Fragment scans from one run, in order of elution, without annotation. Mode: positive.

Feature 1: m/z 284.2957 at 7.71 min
strong (>30%): 284.2982
medium (5-30%): 84.0795 193.8634 240.2705 256.8992 279.9080 280.9030 280.9284
weak (<5%): 86.1049 95.0899 220.8578 238.9162 244.8487 245.1214 257.8903 261.8807

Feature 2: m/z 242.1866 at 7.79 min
strong (>30%): 225.1617 242.1879
medium (5-30%): 129.1046 141.1008 197.1638 215.8880 225.1085 226.1725
weak (<5%): 85.0365 85.0824 112.0751 128.1064 138.9923 152.1415 181.0943 181.1586 193.1002 195.0864 197.1240 205.1105 207.1416 214.1145

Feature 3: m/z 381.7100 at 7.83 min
strong (>30%): 136.0743 215.1383
medium (5-30%): 83.0589 84.0497 91.0523 119.0425 129.0984 130.0642 146.0833 147.0468 154.0616 156.0630 177.1012 181.0738 181.0966 182.1032 192.0351 216.1493 239.1470 240.1344 257.1268 260.1834 283.0691 283.1494 326.1869 339.2703 356.1661 364.1948

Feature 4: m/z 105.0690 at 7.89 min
strong (>30%): 105.0686
weak (<5%): 79.0550

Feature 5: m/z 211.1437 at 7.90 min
strong (>30%): 211.1453
medium (5-30%): 86.0938 98.0558 183.1452
weak (<5%): 84.0781 84.0880 100.0774 109.0747 114.0874 123.1027 127.0858 129.0965 153.0490 154.0825 168.0622 169.1357 185.1630 195.1177

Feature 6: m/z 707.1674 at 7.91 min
strong (>30%): 707.1692
medium (5-30%): 301.0610 355.0729 356.0730 373.1007 431.0809
weak (<5%): 91.0590 209.0190 223.0671 224.0585 225.0442 266.9989 267.9963 281.0484 285.0246 297.0792 298.0745 298.0915 299.0680 300.0672 361.0288 371.1034 372.1039 374.0967 429.0858 430.0820 446.1191 447.1094

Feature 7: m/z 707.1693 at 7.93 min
strong (>30%): 707.1664
medium (5-30%): 149.0444 157.0927 197.1213 211.1420 223.0622 225.0317 225.0599 250.9598 267.1137 287.0071 299.0590 300.0690 301.0534 337.0494 355.0785 356.0650 371.1010 372.1089 373.1248 431.0833 432.0727 446.1344 450.8209 522.1462 534.7546 705.4741
weak (<5%): 182.1337

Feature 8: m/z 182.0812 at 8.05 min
strong (>30%): 164.0669 182.0827
medium (5-30%): 127.0539 138.0667 139.0844 140.0698 151.0116 153.1408 153.9630 155.9809

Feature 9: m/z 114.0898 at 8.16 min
strong (>30%): 114.0893
medium (5-30%): 74.9356 86.0950 92.9468 99.0048 102.9416 109.0121 111.0139
weak (<5%): 83.0592

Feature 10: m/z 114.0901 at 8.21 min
strong (>30%): 114.0885
medium (5-30%): 74.9359 85.0758 91.0034 92.9477 96.0730 96.9416 99.0026
weak (<5%): 111.0113

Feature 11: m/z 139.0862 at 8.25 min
strong (>30%): 139.0877
medium (5-30%): 80.9508 96.0668 108.0636 109.0742 117.9689 121.0650

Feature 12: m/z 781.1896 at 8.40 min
strong (>30%): 781.1894
medium (5-30%): 223.0638 225.0439 281.0541 297.0804 299.0655 355.0733 359.0288 371.1021 372.1072 373.0963 374.0910 431.0897 445.1240 447.1172
weak (<5%): 226.0436 267.0000 285.0110 287.0051 300.0573 301.0602 356.0734 357.0733 358.0646 360.0331 430.0952 446.1213 505.1055

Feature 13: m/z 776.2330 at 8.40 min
strong (>30%): 223.0628 225.0434 285.0116 299.0637 355.0706 371.1023 372.1034 429.0890 445.1201
medium (5-30%): 149.0432 167.0560 207.0309 224.0605 226.0424 266.9991 281.0475 283.0305 297.0868 300.0602 301.0608 356.0711 357.0657 359.0333 373.0998 430.0910 431.0855 503.1083 519.1357

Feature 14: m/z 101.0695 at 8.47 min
strong (>30%): 101.0699
medium (5-30%): 89.0023 98.0078

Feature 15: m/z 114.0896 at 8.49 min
strong (>30%): 114.0896
medium (5-30%): 86.0951 93.9530 96.0785 100.0073 102.0115

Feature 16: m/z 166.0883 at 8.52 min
strong (>30%): 120.0814 166.0855
medium (5-30%): 95.0394 95.0577 96.0626 107.0503 121.0814 124.0866 125.0641 125.0906 139.1269 148.0704 149.0830
weak (<5%): 103.0530

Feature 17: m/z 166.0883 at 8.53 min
strong (>30%): 120.0797 124.0837 139.1215
medium (5-30%): 95.0596 103.0507 106.0706 121.0783 122.0857 124.0512 130.9426 131.0472 134.0948 137.0741 140.1281 147.0920 148.0944 151.1212 166.0900

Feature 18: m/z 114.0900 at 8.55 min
strong (>30%): 114.0892
medium (5-30%): 90.0019 92.9473 99.0027 102.9464

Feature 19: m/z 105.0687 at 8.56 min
strong (>30%): 105.0681
medium (5-30%): 79.0516 80.0552 103.0532

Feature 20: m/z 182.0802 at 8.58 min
strong (>30%): 182.0824
medium (5-30%): 84.0450 127.0878 138.0545 153.1369 154.0363 155.1177 156.0655 164.0714
weak (<5%): 127.1253 137.1075 140.0696 155.0446 155.9794 168.0672

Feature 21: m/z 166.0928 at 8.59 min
strong (>30%): 120.0793 124.0854 166.0961
medium (5-30%): 79.0568 95.0473 95.0613 103.0560 121.0962 122.0812 123.0921 125.0843 131.0477 133.0862 135.0900 139.0838 139.0962 139.1246 148.0873 149.0585 149.1053

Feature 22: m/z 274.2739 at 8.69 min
strong (>30%): 274.2755
medium (5-30%): 80.0465 88.0773 103.0515 141.0984 157.0772 175.1205 180.0871 230.2621 259.1389
weak (<5%): 169.0560 190.0976 213.1334 227.1171 256.2410 265.1682

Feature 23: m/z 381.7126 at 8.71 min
strong (>30%): 136.0753 137.0808
medium (5-30%): 84.0451 107.0993 110.0717 129.1015 135.0934 143.1250 164.0689 168.0748 181.0922 195.0760 195.1158 206.0681 207.1101 215.1381 226.2082 239.1461 240.1260 254.1514 257.1274 275.1040 291.1732 320.1291 324.1610 326.0853 357.6742 381.7112

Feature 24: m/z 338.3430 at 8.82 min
strong (>30%): 338.3439
medium (5-30%): 83.0863 90.9764 95.0895 96.9210 111.0799 111.1141 135.0996 140.0596 141.1165 142.1168 155.0777 184.1683 186.0827 194.0073 197.0746 211.2081 217.0798 222.1166 236.1534 239.1033 240.2261 244.1221 255.2460 294.1025 303.3103 321.3122 335.7125

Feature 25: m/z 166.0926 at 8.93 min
strong (>30%): 124.0893 166.0965
medium (5-30%): 84.0410 120.0819 121.0812 122.0806 123.0338 123.0890 125.0992 135.0913 139.1204
weak (<5%): 108.0404 118.0601 122.1053 124.0619 125.0673 136.1004 149.1011 150.0728

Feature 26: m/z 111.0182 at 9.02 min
strong (>30%): 88.0025 97.0075 106.0124
medium (5-30%): 78.9986 79.9937 82.0661 92.0496 98.0036 100.0090 107.0110
weak (<5%): 88.0835

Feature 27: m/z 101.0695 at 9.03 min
strong (>30%): 101.0693
medium (5-30%): 98.9792

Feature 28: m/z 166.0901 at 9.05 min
strong (>30%): 120.0789 124.0860
medium (5-30%): 84.0437 85.0212 95.0552 106.0611 107.0583 108.0523 121.0668 123.8347 123.8702 125.0704 126.0781 131.0442 132.0446 134.0820 139.1243 147.1081 148.0960 149.0708 149.1086 152.0909

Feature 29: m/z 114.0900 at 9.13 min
strong (>30%): 114.0889
medium (5-30%): 80.9932 90.0004 90.9987 99.0055 100.0035 108.0073 109.0170
weak (<5%): 98.0044 102.0046 103.0073 110.0119 111.0128

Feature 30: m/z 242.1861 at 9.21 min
strong (>30%): 225.1580 242.1870
medium (5-30%): 84.0786 85.0381 86.0953 112.0773 113.1083 120.0780 126.0550 141.1026 154.0716 197.1664 227.1642 238.8854
weak (<5%): 85.0826 93.0655 114.1083 121.0835 129.0932 139.1051 152.0780 156.0628 165.1200 171.1113 181.1605 197.0931 215.0842 226.1884

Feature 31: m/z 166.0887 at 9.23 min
strong (>30%): 120.0798 124.0866
medium (5-30%): 95.0573 103.0556 123.0913 125.0688 131.0488

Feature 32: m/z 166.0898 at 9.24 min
strong (>30%): 120.0796 124.0855 166.0929
medium (5-30%): 80.9488 85.0499 107.0460 121.0703 123.0957 125.0817 139.1237
weak (<5%): 84.0399 95.0587 103.0507 110.0282 126.0565 126.0728 135.0884 149.0624 150.0654

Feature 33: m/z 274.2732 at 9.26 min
strong (>30%): 274.2757
medium (5-30%): 88.0757 89.0810 95.0831 98.0921 102.0898 135.0916 146.0622 156.0780 160.0791 193.1156 254.2453 255.2429 256.2608 259.1397
weak (<5%): 260.1105

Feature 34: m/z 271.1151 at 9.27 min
strong (>30%): 271.1139
medium (5-30%): 97.0998 108.0564 160.1130 168.0078 194.0086 203.0562 211.1342 212.1494 225.1016 228.2262 244.1743 254.2302 254.2608 269.1377 269.2555
weak (<5%): 179.1426

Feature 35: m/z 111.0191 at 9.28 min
strong (>30%): 88.0031 97.0087 106.0123
medium (5-30%): 86.9992 98.0043 100.0115 101.0130 107.0116 109.0188

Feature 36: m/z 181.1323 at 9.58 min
strong (>30%): 138.0645 140.0722 153.1425 154.1393 164.0693 181.1350
medium (5-30%): 85.0772 86.0774 92.0449 111.0431 123.0377 123.0811 156.0594 163.0605 168.0728

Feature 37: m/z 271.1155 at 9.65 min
strong (>30%): 271.1136
medium (5-30%): 84.0692 138.0432 145.1031 154.0705 172.1217 176.1223 184.1530 201.0746 204.0979 211.1462 220.0884 254.2530 269.2239 269.2704

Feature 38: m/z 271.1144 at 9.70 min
strong (>30%): 271.1150
medium (5-30%): 130.0864 153.0905 162.0903 226.0468 227.2475 230.1632 241.1493 255.1147 257.8447 268.8200

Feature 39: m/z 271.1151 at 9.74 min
strong (>30%): 271.1144
medium (5-30%): 111.0750 123.0911 193.1597 204.0600 211.1435 228.2548 254.2495 269.2625

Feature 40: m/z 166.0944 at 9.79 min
strong (>30%): 120.0802 124.0871
medium (5-30%): 85.0453 95.0570 103.0306 104.0839 121.0827 123.0928 125.0845 149.0528 150.0639

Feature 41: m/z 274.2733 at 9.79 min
strong (>30%): 274.2758
medium (5-30%): 88.0740 128.0500 214.1065 227.1274 233.1292 259.1492
weak (<5%): 256.2626

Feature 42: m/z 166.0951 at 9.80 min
strong (>30%): 120.0803 124.0858 166.0972
medium (5-30%): 103.0591 126.0616 138.1063
weak (<5%): 83.0575 125.0568 139.1216

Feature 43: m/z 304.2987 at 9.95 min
strong (>30%): 304.3017
medium (5-30%): 91.0530 137.0660 172.0835 212.2348 213.2367 238.9904 302.3021
weak (<5%): 90.9720 93.0596 174.1134 206.0784 234.9240 235.9969 263.0446

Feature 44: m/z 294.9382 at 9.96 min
strong (>30%): 90.9746 158.9627 226.9500
medium (5-30%): 81.0680 82.9418 83.0871 104.9899 138.0572 159.9604 164.0755 186.2193 191.0740 218.1107 225.7661 230.1483 230.9970 232.1198 233.1303 234.1402 237.1071 252.2582 293.1577 293.2045 293.3048
weak (<5%): 267.1671

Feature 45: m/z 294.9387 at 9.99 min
strong (>30%): 90.9759 158.9638
medium (5-30%): 96.0876 106.0746 109.0995 115.0556 148.0816 152.0800 158.9379 159.0063 159.9608 201.1330 202.1234 213.1105 226.9525 228.9442 231.1155 253.2338 254.1373 261.0780
weak (<5%): 108.9847 116.9878 158.1873 190.0706 208.0880 226.8813 227.9550 271.9956

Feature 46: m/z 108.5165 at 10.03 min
strong (>30%): 88.0030 97.0071 106.0133
medium (5-30%): 74.9971 77.0007 79.0013 82.0176 85.0083 87.0022 87.0956 92.9436 93.0234 96.0087 98.0065 98.9470 100.0094 107.0123
weak (<5%): 91.9284 96.8760 101.9535

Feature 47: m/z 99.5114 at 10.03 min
strong (>30%): 88.0036 97.0080
medium (5-30%): 78.9982 88.9991 98.0061
weak (<5%): 88.0718 89.0482 89.9979 92.9455 93.0012 97.1348

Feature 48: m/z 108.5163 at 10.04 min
strong (>30%): 87.0030 88.0027 96.0081 97.0077 106.0144
medium (5-30%): 77.9994 86.0043 95.0117 98.0115 104.0142 105.0152
weak (<5%): 88.0229 89.0033 92.0022 92.9990 99.0088 99.0655 100.0078 100.9362 101.0116 104.9971

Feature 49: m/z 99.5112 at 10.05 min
strong (>30%): 88.0027 97.0085
medium (5-30%): 78.9967 87.0012 89.0024 96.0066 98.0066
weak (<5%): 78.0019 79.9942 88.1252 90.9456 92.9447 93.0000 97.0493

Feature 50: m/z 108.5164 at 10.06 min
strong (>30%): 87.0026 96.0080
medium (5-30%): 77.9984 86.0047 95.0108 105.0137
weak (<5%): 82.9950 87.1230 88.0028 88.0228 97.0068 98.0075 106.0127 107.0143

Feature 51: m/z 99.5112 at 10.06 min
strong (>30%): 87.0024 88.0039 97.0078
medium (5-30%): 90.9466 96.0064 98.0039
weak (<5%): 75.9231 77.9967 78.9989 82.9953 83.9941 88.0662 88.9999 89.9357 96.0529

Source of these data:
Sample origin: Escherichia coli
MS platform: maXis 4G
Preparation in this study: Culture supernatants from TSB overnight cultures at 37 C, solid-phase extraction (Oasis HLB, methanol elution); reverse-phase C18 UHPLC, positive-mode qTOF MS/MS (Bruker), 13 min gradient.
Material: culture supernatant
Medium: tryptic soy broth
Extract: solid-phase extraction, methanol eluate
Study: AMG Bloom Attack
Tags: bacteria, cultures, bloom
